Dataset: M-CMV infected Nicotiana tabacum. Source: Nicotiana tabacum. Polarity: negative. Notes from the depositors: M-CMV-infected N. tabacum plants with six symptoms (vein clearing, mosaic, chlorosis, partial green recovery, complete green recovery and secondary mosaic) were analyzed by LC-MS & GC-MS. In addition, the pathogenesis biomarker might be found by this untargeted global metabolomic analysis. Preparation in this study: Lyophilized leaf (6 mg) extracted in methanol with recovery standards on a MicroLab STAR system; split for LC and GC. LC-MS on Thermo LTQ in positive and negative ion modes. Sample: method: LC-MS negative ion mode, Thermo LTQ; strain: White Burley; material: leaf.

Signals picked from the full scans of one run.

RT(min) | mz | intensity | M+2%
3.71 | 83.0 | 7.5e3 | -
3.77 | 516.9 | 6.7e3 | -
3.78 | 517.1 | 1.3e4 | -
3.81 | 803.4 | 4.9e3 | -
3.82 | 835.4 | 1.3e5 | 14
3.82 | 401.1 | 4.6e3 | -
3.83 | 951.2 | 6.3e3 | -
3.86 | 369.1 | 1.2e4 | 7
3.86 | 288.1 | 5.6e3 | -
3.89 | 805.4 | 1.2e4 | 13
3.89 | 146.0 | 6.7e3 | -
3.94 | 413.2 | 6.9e3 | 10
3.94 | 357.1 | 7.1e3 | 14
3.98 | 819.3 | 6.2e3 | 19
4.04 | 371.2 | 8.8e3 | -
4.06 | 242.2 | 2.9e4 | -
4.07 | 913.6 | 5.7e3 | -
4.14 | 158.2 | 1.4e6 | 1
4.14 | 157.3 | 2.7e5 | -
4.14 | 204.1 | 5.1e3 | -
4.15 | 156.3 | 3.4e4 | -
4.15 | 805.4 | 2.1e4 | 14
4.16 | 327.3 | 7.4e5 | 2
4.16 | 654.9 | 4.1e4 | 10
4.16 | 93.0 | 2.0e4 | -
4.16 | 349.2 | 9.7e3 | 5
4.16 | 677.4 | 9.0e3 | 10
4.16 | 363.0 | 7.5e3 | -
4.16 | 411.0 | 6.4e3 | -
4.17 | 155.3 | 6.1e3 | -
4.19 | 803.4 | 4.6e3 | -
4.20 | 321.2 | 5.0e3 | -
4.27 | 835.3 | 7.0e3 | 20
4.28 | 329.3 | 7.1e3 | -
4.29 | 399.2 | 6.1e3 | -
4.39 | 329.3 | 2.6e5 | 3
4.39 | 658.9 | 8.6e3 | -
4.39 | 351.2 | 5.6e3 | -
4.39 | 413.0 | 5.3e3 | 12
4.41 | 803.4 | 9.2e4 | 12
